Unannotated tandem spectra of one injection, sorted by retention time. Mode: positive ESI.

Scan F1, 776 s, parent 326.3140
(71.0852, 20) (88.0753, 14) (102.0924, 36) (102.0984, 31) (111.0207, 16) (145.0642, 14) (162.0401, 16) (165.0661, 16) (186.2328, 27) (191.1471, 27) (214.2197, 16) (215.1310, 18) (226.0648, 15) (240.2488, 15) (285.1132, 100) (290.2471, 18) (308.2350, 18) (320.1707, 15)

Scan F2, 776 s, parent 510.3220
(113.1316, 39) (133.0905, 51) (139.9230, 37) (177.1137, 94) (209.1517, 41) (239.1485, 37) (254.1133, 51) (265.1099, 100) (295.2217, 57) (317.1311, 37) (335.2156, 98) (342.1886, 57) (378.2233, 37) (378.4337, 57) (414.2679, 41) (425.2334, 41) (469.2466, 55) (469.3640, 41)

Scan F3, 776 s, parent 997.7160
(553.2582, 2) (626.7188, 1) (718.3206, 1) (724.7170, 1) (753.0103, 1) (912.1354, 1) (997.7027, 100)

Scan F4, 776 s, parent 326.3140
(69.0751, 28) (100.0819, 30) (102.0998, 31) (103.0865, 29) (112.0400, 39) (116.1169, 37) (130.1236, 31) (157.0966, 31) (178.0612, 29) (198.1374, 71) (220.1141, 29) (226.2187, 33) (245.1038, 30) (249.1316, 30) (278.3454, 34) (285.0936, 44) (285.1092, 100) (286.3089, 33)

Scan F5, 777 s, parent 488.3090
(107.9697, 32) (124.0815, 36) (200.9150, 39) (217.0914, 36) (220.1102, 50) (225.1458, 100) (227.0606, 48) (237.1573, 34) (271.1288, 39) (275.0061, 34) (281.0942, 43) (356.9641, 66) (376.9267, 43) (403.1755, 39) (431.2789, 34) (447.2675, 41) (471.2607, 54) (472.1685, 45)

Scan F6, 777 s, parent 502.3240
(83.0899, 40) (135.0792, 42) (165.0324, 39) (186.0209, 21) (213.0761, 22) (228.2284, 18) (230.8575, 19) (241.0822, 22) (277.1584, 33) (295.1657, 19) (295.1789, 32) (295.1912, 34) (333.0675, 23) (333.1747, 19) (373.7681, 18) (379.8072, 19) (461.2904, 100) (467.3839, 24)

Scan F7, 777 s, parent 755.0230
(59.0480, 100) (75.0442, 36) (117.0870, 38) (133.0948, 48) (157.1246, 62) (186.1171, 48) (189.1243, 80) (251.1511, 46) (307.8536, 54) (309.2144, 40) (311.1395, 38) (364.2320, 52) (439.9595, 54) (623.3228, 76) (623.3541, 50) (625.3503, 40) (708.6165, 68) (737.7807, 96)

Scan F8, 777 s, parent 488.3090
(100.1118, 29) (137.0183, 62) (149.0211, 41) (170.9605, 43) (226.9475, 35) (259.1369, 29) (271.2192, 35) (273.0775, 35) (281.1566, 29) (292.1920, 56) (303.2396, 37) (371.2963, 37) (424.4001, 46) (447.3427, 100) (448.2735, 52) (460.2420, 32) (470.3968, 33) (471.3853, 33)

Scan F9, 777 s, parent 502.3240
(99.0830, 34) (123.1227, 35) (135.0783, 100) (135.0874, 49) (179.0499, 31) (231.1012, 39) (246.0826, 31) (278.2014, 32) (291.1702, 32) (295.1655, 34) (295.1831, 93) (316.1508, 51) (445.3570, 99) (461.3033, 56) (461.3478, 70) (462.2882, 35) (462.3055, 44) (502.3174, 53)

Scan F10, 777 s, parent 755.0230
(165.1007, 42) (186.1239, 63) (199.1237, 62) (255.1659, 65) (274.9689, 38) (345.8513, 35) (385.2073, 62) (387.1285, 35) (406.3722, 35) (618.3716, 38) (629.4280, 100) (643.9062, 57) (652.2129, 67) (664.9160, 37) (669.0991, 52) (672.9581, 38) (678.0974, 47) (721.9906, 37)

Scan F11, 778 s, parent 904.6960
(85.1027, 7) (133.0841, 15) (133.0940, 6) (170.2131, 12) (219.1202, 12) (297.3219, 9) (385.3661, 11) (397.2347, 10) (398.2517, 7) (485.2978, 7) (605.1024, 7) (623.5112, 15) (727.8696, 9) (887.6539, 17) (887.6777, 9) (888.6555, 11) (894.0633, 8) (904.6991, 100)

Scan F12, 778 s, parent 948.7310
(89.0659, 56) (101.0571, 30) (133.0877, 30) (223.1487, 33) (233.1796, 36) (251.9031, 100) (385.3722, 35) (503.3005, 29) (503.8752, 32) (639.5095, 40) (677.9911, 62) (679.4023, 65) (766.0093, 84) (799.6230, 52) (907.3699, 30) (931.5344, 32) (931.6863, 41) (932.6021, 30)

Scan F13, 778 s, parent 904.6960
(133.0846, 9) (177.1142, 10) (221.1406, 7) (254.0856, 4) (341.3420, 7) (342.3586, 8) (353.2189, 9) (385.3657, 10) (425.2349, 5) (433.3393, 5) (441.2859, 10) (535.3578, 4) (591.3762, 10) (625.4034, 5) (818.8235, 9) (887.6556, 8) (888.6660, 12) (904.6982, 100)

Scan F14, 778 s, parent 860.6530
(89.0590, 18) (133.0870, 26) (133.0941, 12) (177.1096, 23) (177.1249, 25) (263.1514, 11) (365.0613, 18) (386.3758, 13) (454.3121, 13) (787.5826, 100) (800.6467, 16) (824.4215, 12) (839.7651, 27) (843.6246, 22) (843.6511, 73) (844.6188, 26) (844.6435, 20) (844.6761, 22)

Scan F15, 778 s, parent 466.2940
(133.0886, 14) (133.0971, 17) (165.9265, 13) (251.0502, 16) (253.0655, 12) (277.2552, 13) (298.1821, 15) (313.0531, 42) (315.2374, 13) (338.2679, 37) (385.1799, 13) (420.4093, 15) (424.0922, 13) (425.2160, 12) (425.2386, 20) (425.2888, 100) (425.3487, 15) (426.3010, 27)

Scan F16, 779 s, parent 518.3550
(137.1374, 10) (219.1399, 8) (305.1295, 17) (319.1906, 12) (361.1909, 97) (361.2065, 48) (362.1917, 8) (362.2038, 22) (383.2226, 13) (417.2477, 44) (417.2661, 100) (418.2566, 30) (418.2696, 15) (443.3046, 9) (473.3181, 66) (474.3253, 16) (478.3431, 9) (478.3632, 10)

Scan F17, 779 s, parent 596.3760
(59.0534, 75) (97.0660, 36) (103.0542, 42) (131.0667, 36) (142.0760, 73) (241.2602, 45) (260.1704, 100) (279.2010, 38) (332.2154, 56) (342.3386, 44) (368.7811, 55) (382.1832, 51) (399.1670, 42) (433.9364, 36) (555.3408, 56) (556.3677, 38) (575.8762, 96) (578.2897, 38)

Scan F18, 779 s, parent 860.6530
(89.0580, 14) (89.0660, 16) (133.0837, 23) (161.1108, 10) (221.1443, 16) (266.1784, 12) (297.3126, 15) (385.3633, 18) (443.3382, 23) (621.8438, 12) (787.5762, 13) (803.6011, 13) (843.6121, 19) (843.6446, 53) (844.6389, 14) (844.6558, 32) (852.0602, 12) (860.6459, 100)

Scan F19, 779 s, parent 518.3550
(111.0032, 13) (131.0740, 15) (137.0203, 17) (139.0258, 28) (182.0822, 12) (224.0834, 16) (233.0835, 14) (235.1764, 12) (280.1671, 13) (361.1870, 61) (361.2014, 81) (380.3905, 27) (417.2594, 100) (418.2718, 61) (445.3597, 13) (463.2581, 18) (473.3252, 75) (474.3181, 14)

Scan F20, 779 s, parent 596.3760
(117.0895, 70) (152.1039, 66) (195.0975, 64) (217.0170, 70) (249.9764, 57) (296.1839, 59) (340.1895, 50) (343.1786, 59) (362.1956, 52) (369.1735, 91) (387.2468, 48) (407.0744, 89) (419.2742, 52) (444.1234, 64) (496.9825, 86) (521.0874, 100) (578.2244, 59) (579.1575, 59)

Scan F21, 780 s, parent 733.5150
(131.0738, 20) (164.0934, 52) (255.1528, 30) (261.1116, 28) (280.1735, 28) (313.1992, 33) (386.3025, 29) (415.3288, 35) (431.3711, 26) (453.2303, 30) (588.5032, 26) (592.5375, 29) (632.9749, 27) (676.5523, 21) (690.4798, 40) (699.9965, 23) (713.4443, 26) (733.5057, 100)

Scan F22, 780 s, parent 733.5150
(108.0858, 45) (247.1510, 49) (251.1980, 100) (273.1845, 30) (291.2128, 30) (482.3930, 51) (483.7645, 42) (543.3901, 42) (566.5126, 49) (590.9971, 44) (592.5314, 75) (602.1400, 35) (607.4273, 55) (636.6479, 35) (669.7479, 32) (693.4639, 54) (693.5112, 37) (699.4876, 30)

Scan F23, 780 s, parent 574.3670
(79.0172, 55) (81.0718, 91) (90.0601, 43) (103.0746, 100) (131.0323, 48) (136.1197, 50) (263.1310, 69) (273.1551, 57) (291.2077, 67) (389.2592, 81) (414.2194, 48) (426.3880, 50) (457.3226, 60) (462.2129, 43) (502.3258, 52) (511.3620, 43) (526.2495, 43) (558.3804, 55)

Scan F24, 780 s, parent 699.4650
(111.0061, 3) (131.1105, 1) (180.8926, 1) (215.1656, 1) (307.2585, 1) (312.2916, 1) (339.6722, 1) (359.2082, 1) (388.2409, 1) (528.2531, 1) (553.8859, 2) (598.1202, 1) (601.4949, 1) (619.7459, 2) (628.7613, 3) (655.4808, 4) (658.4550, 2) (699.4738, 100)

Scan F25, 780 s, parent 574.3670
(99.1199, 38) (244.1503, 39) (296.1873, 100) (302.0599, 32) (355.2408, 36) (361.3500, 33) (365.3983, 39) (376.4642, 33) (394.2611, 36) (413.3026, 41) (440.9973, 35) (454.8043, 45) (503.0912, 48) (507.3151, 36) (521.4506, 32) (533.3568, 32) (554.3810, 45) (564.6082, 33)

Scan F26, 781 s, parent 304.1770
(78.0345, 49) (91.0580, 90) (95.0252, 64) (109.0175, 54) (133.1046, 69) (134.0975, 85) (135.1166, 62) (136.0272, 100) (148.0389, 87) (149.0343, 49) (150.0413, 51) (205.0585, 54) (223.9880, 62) (246.2177, 46) (248.1489, 49) (263.0002, 46)

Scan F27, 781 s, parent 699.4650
(164.9317, 1) (175.1333, 2) (336.2822, 1) (363.0261, 1) (365.9355, 1) (390.3000, 1) (473.0743, 1) (475.4100, 1) (477.3838, 1) (494.2196, 1) (499.2615, 1) (511.9732, 2) (650.9833, 1) (659.2341, 1) (665.1055, 1) (671.4673, 1) (681.1146, 1) (699.4753, 100)

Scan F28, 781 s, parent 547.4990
(210.1865, 100) (211.1895, 14) (227.2063, 13) (227.2207, 11) (530.5008, 4)

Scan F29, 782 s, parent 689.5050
(164.1199, 39) (208.1106, 61) (231.0546, 37) (351.1762, 50) (429.3053, 100) (448.1523, 47) (515.4241, 40) (543.3610, 43) (549.5005, 39) (588.5020, 34) (633.4354, 66) (648.4225, 47) (661.4143, 64) (677.3031, 36)

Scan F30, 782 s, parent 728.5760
(87.0372, 25) (89.0627, 31) (117.0899, 21) (117.1015, 23) (133.0835, 100) (177.1128, 47) (177.1210, 54) (221.1448, 29) (233.1798, 14) (265.1606, 16) (297.3172, 16) (333.9449, 14) (353.2402, 27) (385.3694, 24) (447.4041, 14) (711.5576, 49) (712.5713, 24) (712.6115, 14)

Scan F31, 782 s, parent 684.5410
(89.0617, 35) (97.1002, 12) (97.1095, 35) (131.0718, 21) (133.0834, 22) (133.0919, 100) (175.0942, 16) (177.1094, 26) (177.1171, 66) (183.2108, 17) (185.0232, 12) (283.1776, 15) (385.3654, 24) (415.2540, 28) (640.4197, 15) (667.5400, 19) (667.5745, 24) (668.5507, 19)

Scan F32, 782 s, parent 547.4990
(209.2034, 3) (210.1855, 100) (211.1890, 16) (227.2132, 34) (485.3877, 4) (530.5150, 3)

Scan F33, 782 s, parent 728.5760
(87.0457, 13) (89.0593, 15) (117.0978, 19) (131.0691, 20) (133.0873, 100) (144.0815, 13) (177.1102, 32) (177.1214, 36) (178.1189, 14) (221.1424, 16) (341.3398, 31) (371.2378, 17) (459.2826, 11) (563.3235, 11) (711.5618, 40) (711.5856, 13) (712.5502, 19) (712.5775, 31)

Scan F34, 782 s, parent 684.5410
(89.0628, 35) (117.0880, 28) (117.1025, 38) (131.0708, 24) (133.0829, 100) (133.0904, 87) (144.0744, 18) (177.1107, 47) (177.1211, 60) (341.3502, 25) (342.3649, 36) (356.6959, 33) (415.2581, 73) (622.9991, 17) (652.6345, 35) (666.6733, 23) (667.5397, 59) (684.5490, 72)

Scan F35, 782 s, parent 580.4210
(60.0428, 34) (111.0413, 30) (157.1816, 30) (210.1578, 49) (241.1296, 30) (250.0767, 30) (262.1448, 34) (277.1154, 36) (337.2540, 40) (340.9282, 33) (369.1729, 31) (423.2161, 30) (423.3402, 30) (423.9140, 100) (424.2401, 39) (553.3117, 57) (553.3292, 33) (563.4935, 54)

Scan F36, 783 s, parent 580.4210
(163.1432, 20) (237.1768, 24) (239.1907, 96) (263.1861, 19) (265.1831, 21) (275.0623, 21) (302.0312, 19) (302.2126, 19) (312.2870, 25) (411.1265, 21) (443.2459, 48) (460.2405, 45) (464.0079, 20) (506.3886, 21) (536.4062, 20) (539.3531, 20) (563.3917, 26) (580.4193, 100)

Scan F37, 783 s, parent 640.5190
(87.0432, 9) (89.0584, 32) (90.9437, 8) (115.0765, 9) (132.0782, 8) (133.0846, 100) (169.1932, 8) (175.0991, 13) (177.1147, 59) (197.2278, 16) (239.1487, 9) (252.2248, 8) (283.1698, 11) (320.1107, 11) (385.3620, 26) (411.3063, 9) (623.5051, 62) (624.5262, 27)

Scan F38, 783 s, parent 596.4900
(89.0564, 58) (89.0679, 27) (133.0840, 44) (133.0941, 100) (177.1115, 38) (221.1322, 40) (285.1801, 41) (296.2739, 30) (341.3442, 40) (385.3636, 28) (385.3743, 99) (398.9290, 28) (444.3252, 31) (469.8196, 49) (492.4316, 42) (516.5352, 60) (579.4941, 35) (580.4830, 53)

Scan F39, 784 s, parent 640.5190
(71.0829, 23) (89.0611, 60) (107.0416, 13) (117.0943, 18) (133.0875, 100) (133.0925, 56) (135.0996, 11) (169.1935, 19) (177.1100, 46) (183.2164, 20) (221.1341, 25) (341.3406, 44) (371.2253, 41) (403.2267, 14) (467.4240, 12) (566.3005, 12) (580.4860, 17) (623.5239, 38)

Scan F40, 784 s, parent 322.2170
(163.1187, 33) (165.0460, 27) (165.0533, 31) (200.9649, 54) (207.1117, 53) (208.1180, 37) (211.1365, 29) (222.1260, 100) (224.1568, 33) (234.1206, 44) (236.0362, 33) (236.1194, 47) (236.1993, 42) (254.1219, 47) (265.0304, 35) (293.2073, 31) (304.2103, 40) (305.2050, 36)

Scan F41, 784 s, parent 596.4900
(71.0916, 13) (85.0997, 27) (89.0653, 35) (90.0712, 49) (97.1052, 13) (133.0831, 39) (133.0894, 97) (177.1176, 24) (221.1378, 17) (227.1866, 15) (327.2073, 44) (339.1556, 19) (341.3413, 18) (354.2523, 13) (437.2934, 15) (447.4051, 13) (553.3768, 14) (579.4955, 100)

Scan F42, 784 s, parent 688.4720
(59.0479, 36) (99.0826, 23) (117.0908, 99) (157.1030, 25) (175.1376, 32) (263.1698, 25) (265.1663, 21) (375.1666, 21) (379.2722, 50) (402.2378, 70) (407.8459, 31) (450.0683, 21) (459.2773, 23) (475.3090, 24) (485.1627, 44) (560.3076, 35) (591.3017, 23) (661.4036, 100)

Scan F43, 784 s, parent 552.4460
(71.0959, 63) (89.0486, 40) (89.0622, 36) (89.0676, 53) (99.1218, 29) (133.0859, 100) (133.0952, 68) (177.1205, 18) (240.1462, 21) (253.2754, 17) (283.1686, 35) (297.1343, 17) (385.2148, 17) (398.2702, 51) (434.3562, 17) (485.2715, 21) (513.3016, 17) (539.7502, 24)

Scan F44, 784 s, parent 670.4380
(101.0643, 67) (133.0823, 57) (133.0905, 100) (279.0882, 59) (281.9526, 48) (329.2018, 59) (387.2555, 43) (403.0757, 98) (420.2573, 65) (443.0719, 54) (443.2796, 43) (444.3973, 39) (495.4547, 39) (556.0054, 43) (566.2256, 43) (583.2706, 70) (628.3669, 67) (661.0894, 57)

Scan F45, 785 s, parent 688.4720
(117.0906, 100) (117.0974, 29) (143.0784, 41) (175.1301, 38) (186.1217, 47) (257.2453, 24) (329.1756, 24) (389.2524, 51) (418.3146, 30) (447.3119, 44) (456.2535, 29) (535.2791, 40) (535.3021, 27) (554.3237, 75) (563.1214, 24) (605.5204, 24) (661.4363, 67) (688.4784, 64)

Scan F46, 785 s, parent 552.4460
(89.0613, 38) (89.0674, 33) (107.0683, 13) (133.0867, 100) (134.0823, 20) (134.0896, 16) (164.1525, 26) (173.1627, 19) (215.1455, 16) (319.1677, 13) (331.3220, 13) (385.3596, 27) (434.3648, 16) (472.4316, 22) (509.4362, 18) (510.4359, 13) (511.4037, 20) (536.4653, 16)

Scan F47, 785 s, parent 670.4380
(83.0865, 37) (89.0608, 61) (147.0036, 36) (265.1263, 45) (331.2350, 55) (360.2059, 54) (361.2336, 100) (421.2983, 39) (479.2626, 40) (561.4475, 39) (567.1531, 58) (584.4059, 36) (594.4307, 42) (607.5114, 49) (611.2262, 61) (612.3737, 39) (658.6396, 36) (659.1125, 36)

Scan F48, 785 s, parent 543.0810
(89.0632, 43) (104.0822, 49) (135.0967, 45) (175.1412, 45) (188.1539, 53) (193.0900, 100) (197.1165, 89) (200.1563, 49) (212.9637, 40) (252.1452, 57) (281.0478, 45) (283.0636, 55) (299.1251, 43) (344.2480, 43) (414.2707, 60) (507.4857, 62) (525.4868, 43) (532.7141, 43)

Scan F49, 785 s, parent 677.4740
(87.0487, 64) (100.1107, 45) (101.0576, 80) (117.0852, 100) (117.0970, 64) (118.0955, 64) (233.1653, 48) (234.1784, 59) (345.1919, 48) (353.0761, 59) (403.1955, 50) (534.3527, 64) (561.3194, 45) (565.8754, 57) (577.4438, 48) (596.9748, 70) (598.3707, 55) (660.4202, 59)

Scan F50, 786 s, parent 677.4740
(108.0853, 67) (117.0907, 86) (117.0976, 100) (146.1053, 59) (164.9285, 61) (175.1440, 100) (244.1606, 67) (327.2043, 51) (334.2277, 82) (393.2502, 80) (565.2495, 55) (572.3077, 59) (597.3550, 51) (611.4896, 59) (614.5297, 45) (620.4103, 71) (631.4594, 51) (637.3725, 55)

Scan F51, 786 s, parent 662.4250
(137.1303, 54) (256.8592, 63) (343.0356, 42) (387.2149, 46) (422.3349, 44) (447.2355, 67) (450.1463, 48) (456.7870, 52) (457.3200, 42) (483.8243, 44) (520.9025, 42) (588.4714, 48) (600.4755, 42) (607.4058, 65) (621.5706, 44) (632.4234, 42) (633.3083, 100) (649.9857, 50)

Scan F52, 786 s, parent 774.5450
(68.9143, 2) (140.0853, 1) (187.1428, 1) (247.0890, 2) (251.0142, 1) (281.1399, 1) (291.2247, 1) (313.3302, 1) (345.1552, 1) (391.2670, 1) (463.0615, 1) (533.1981, 1) (633.3522, 1) (690.9784, 1) (713.4337, 1) (755.8229, 1) (762.3125, 1) (774.5500, 100)

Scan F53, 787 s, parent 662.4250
(101.0606, 30) (133.0841, 25) (214.1615, 38) (306.2100, 26) (365.9694, 28) (379.3005, 25) (409.3401, 26) (431.2661, 37) (442.2096, 30) (457.3615, 44) (479.1666, 27) (495.2439, 38) (517.1339, 36) (548.5162, 100) (581.3986, 26) (617.1627, 32) (644.3453, 44) (652.1873, 36)

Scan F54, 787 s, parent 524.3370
(107.0868, 51) (133.0853, 58) (209.1926, 36) (268.2605, 41) (277.8811, 37) (391.7380, 61) (416.0095, 56) (435.2777, 49) (457.3241, 36) (480.2530, 66) (483.2647, 56) (483.3210, 34) (483.3657, 42) (483.3855, 100) (489.2662, 42) (489.4050, 61) (503.9526, 76) (522.4279, 36)

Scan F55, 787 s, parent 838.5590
(117.0962, 4) (159.1338, 2) (173.1181, 2) (199.1204, 2) (232.1392, 2) (318.2324, 2) (356.3311, 5) (417.9468, 2) (429.3790, 2) (458.4283, 2) (555.4091, 3) (566.4224, 2) (567.3352, 3) (634.9176, 4) (655.3044, 2) (664.7658, 3) (778.4672, 2) (838.5619, 100)

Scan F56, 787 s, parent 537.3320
(83.0856, 68) (177.1488, 52) (265.1827, 100) (281.1849, 91) (305.1253, 75) (351.1355, 50) (358.1993, 64) (369.8286, 91) (385.2251, 50) (395.2013, 89) (407.2943, 55) (450.3720, 75) (457.3501, 85) (458.0976, 52) (496.3304, 55) (497.2746, 57) (501.4260, 57) (501.4585, 64)

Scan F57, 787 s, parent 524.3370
(89.0565, 48) (126.9807, 66) (133.0881, 45) (141.0952, 52) (147.1310, 98) (163.0959, 50) (224.0645, 48) (313.1756, 75) (339.3288, 61) (366.0606, 48) (380.2993, 66) (389.2682, 57) (396.0572, 52) (404.2970, 89) (419.3934, 57) (480.3924, 66) (483.3407, 100) (512.8776, 68)

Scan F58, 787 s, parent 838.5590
(195.1782, 6) (197.2135, 4) (233.1796, 3) (369.1995, 4) (558.8414, 3) (563.2171, 3) (587.0705, 4) (597.4907, 3) (608.3431, 4) (644.2581, 4) (661.4697, 5) (686.9904, 4) (700.4833, 5) (719.0882, 3) (766.9275, 4) (803.5434, 3) (825.7826, 3) (838.5591, 100)

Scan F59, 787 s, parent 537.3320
(123.1194, 25) (137.1309, 15) (179.1833, 14) (207.9256, 21) (223.0575, 15) (243.1321, 15) (253.2716, 16) (254.1593, 20) (270.1976, 33) (282.2864, 22) (400.2186, 33) (419.2582, 41) (419.7207, 16) (423.2099, 16) (434.2681, 18) (455.0009, 28) (503.4985, 18) (537.3329, 100)

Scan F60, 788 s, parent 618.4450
(158.9728, 100) (199.1077, 40) (269.0949, 38) (273.2003, 44) (278.1764, 64) (290.1125, 36) (335.0976, 44) (356.3369, 40) (452.2053, 45) (491.3909, 36) (521.3314, 35) (532.4239, 38) (559.4207, 36) (579.3415, 33)

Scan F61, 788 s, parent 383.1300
(95.0824, 45) (97.1006, 61) (109.1037, 84) (121.0545, 100) (139.0298, 43) (175.1109, 49) (215.0935, 45) (219.0991, 63) (241.0130, 41) (241.1311, 39) (267.1186, 51) (301.8766, 39) (302.2407, 45) (302.2519, 66) (308.9785, 41) (324.2689, 90) (327.1490, 84) (337.1581, 51)

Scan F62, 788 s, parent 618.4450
(59.9404, 37) (154.1237, 37) (157.9165, 28) (175.1323, 39) (256.9583, 37) (346.2452, 59) (347.2312, 28) (447.7792, 31) (465.3073, 33) (467.8174, 42) (515.6935, 40) (522.3506, 34) (555.4095, 45) (573.4255, 33) (576.0695, 31) (578.4036, 31) (608.5497, 37) (618.4526, 100)

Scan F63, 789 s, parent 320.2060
(69.0729, 40) (140.1086, 30) (145.1053, 27) (177.1606, 23) (178.9657, 27) (193.1037, 30) (195.1129, 31) (202.0524, 36) (208.1133, 50) (234.1245, 28) (235.1345, 27) (239.1601, 23) (248.1474, 24) (277.1843, 47) (279.0992, 42) (284.1133, 100) (290.1983, 24) (304.1720, 40)

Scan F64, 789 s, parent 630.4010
(133.0941, 7) (198.9973, 5) (256.0752, 6) (269.8803, 9) (273.1391, 6) (290.9212, 5) (301.1300, 6) (322.9974, 6) (417.2501, 6) (423.9861, 5) (449.2874, 6) (485.3601, 5) (485.3784, 7) (500.2372, 6) (603.3842, 9) (613.1985, 9) (619.7782, 8) (630.4069, 100)

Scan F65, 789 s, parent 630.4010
(175.9906, 37) (193.1268, 32) (196.1645, 31) (205.2041, 37) (293.1685, 40) (322.1332, 35) (339.3533, 32) (351.2126, 47) (388.1451, 32) (448.2915, 48) (476.4574, 53) (506.1748, 29) (535.3490, 56) (582.0940, 40) (583.4105, 100) (590.2891, 66) (590.3455, 29)

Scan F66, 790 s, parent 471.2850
(111.0792, 50) (124.0846, 100) (158.9105, 30) (196.0837, 33) (219.9883, 58) (259.1434, 30) (279.2273, 57) (315.1528, 40) (349.2623, 30) (351.1294, 48) (370.2993, 30) (427.1345, 48) (429.3066, 35) (431.2804, 52) (431.3151, 73) (431.3457, 33) (444.1888, 32) (450.6940, 72)

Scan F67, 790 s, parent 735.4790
(101.1005, 14) (109.1019, 8) (161.1303, 9) (221.1731, 8) (281.0223, 9) (332.9850, 8) (391.3611, 8) (397.2291, 12) (463.7401, 10) (482.3257, 9) (493.7673, 8) (497.1189, 9) (513.2808, 9) (656.5199, 8) (696.3450, 10) (699.4908, 10) (699.9783, 12) (735.4772, 100)

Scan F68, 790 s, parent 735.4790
(107.9711, 3) (240.1361, 4) (295.2187, 2) (349.1436, 3) (396.1103, 3) (437.3936, 4) (498.6770, 3) (507.9177, 2) (568.2648, 2) (577.4070, 4) (612.4010, 2) (625.3940, 3) (682.5566, 3) (683.4361, 3) (699.4733, 4) (699.9742, 5) (714.9542, 3) (735.4885, 100)

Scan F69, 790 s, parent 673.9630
(115.1098, 59) (121.0647, 100) (208.0982, 37) (233.1132, 39) (363.1938, 41) (370.1645, 92) (396.3681, 43) (411.0086, 43) (481.2595, 59) (592.9370, 41) (602.4073, 59) (605.4118, 67) (614.4584, 37) (614.4908, 80) (617.3745, 53) (640.4618, 45) (641.3817, 39)

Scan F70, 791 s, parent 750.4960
(133.0916, 100) (175.1306, 73) (190.1478, 97) (223.1404, 50) (233.1744, 40) (240.1659, 89) (259.2104, 47) (264.1640, 82) (311.2874, 42) (355.7656, 48) (359.2499, 55) (463.2761, 55) (486.3002, 63) (489.2080, 44) (564.8362, 40) (587.3511, 39) (657.6355, 58) (721.9717, 47)

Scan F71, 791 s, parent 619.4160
(183.0924, 100) (211.1423, 31) (249.1475, 26) (318.2568, 27) (349.2593, 26) (354.2516, 28) (382.3314, 26) (393.3368, 45) (511.9985, 45) (516.2479, 29) (520.3375, 28) (521.2939, 36) (536.9785, 28) (565.3577, 34) (567.4786, 28) (574.3350, 28) (594.4104, 51) (602.2806, 29)

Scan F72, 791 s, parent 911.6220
(241.0892, 3) (253.1458, 3) (295.0883, 6) (321.2721, 4) (431.0757, 3) (776.2562, 3) (839.9621, 3) (841.8627, 5) (876.6845, 3) (911.6093, 100)

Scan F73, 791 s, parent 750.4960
(117.0835, 38) (131.0719, 46) (175.1096, 42) (234.9624, 38) (250.0648, 40) (348.1253, 35) (390.9410, 38) (417.3828, 38) (441.2508, 100) (449.2722, 71) (455.3406, 34) (477.3328, 48) (513.7636, 58) (524.1304, 38) (552.9881, 42) (631.0863, 49) (649.4345, 34) (700.9713, 49)

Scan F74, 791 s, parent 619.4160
(170.1141, 15) (175.1291, 4) (177.1127, 7) (187.1503, 3) (265.1764, 3) (325.2580, 5) (343.1482, 3) (380.2540, 3) (389.2586, 6) (402.3320, 3) (411.3584, 9) (413.3305, 8) (429.1455, 4) (495.2419, 4) (495.7648, 4) (503.3127, 4) (573.1823, 4) (619.4189, 100)

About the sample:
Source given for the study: cover crops
Preparation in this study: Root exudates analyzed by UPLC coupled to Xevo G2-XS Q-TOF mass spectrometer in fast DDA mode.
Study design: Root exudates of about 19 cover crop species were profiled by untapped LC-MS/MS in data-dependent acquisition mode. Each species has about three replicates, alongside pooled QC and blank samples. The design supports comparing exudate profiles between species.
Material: root exudate
Dataset: CoverCrop RootExudates LCMS/MS DDA
Accession: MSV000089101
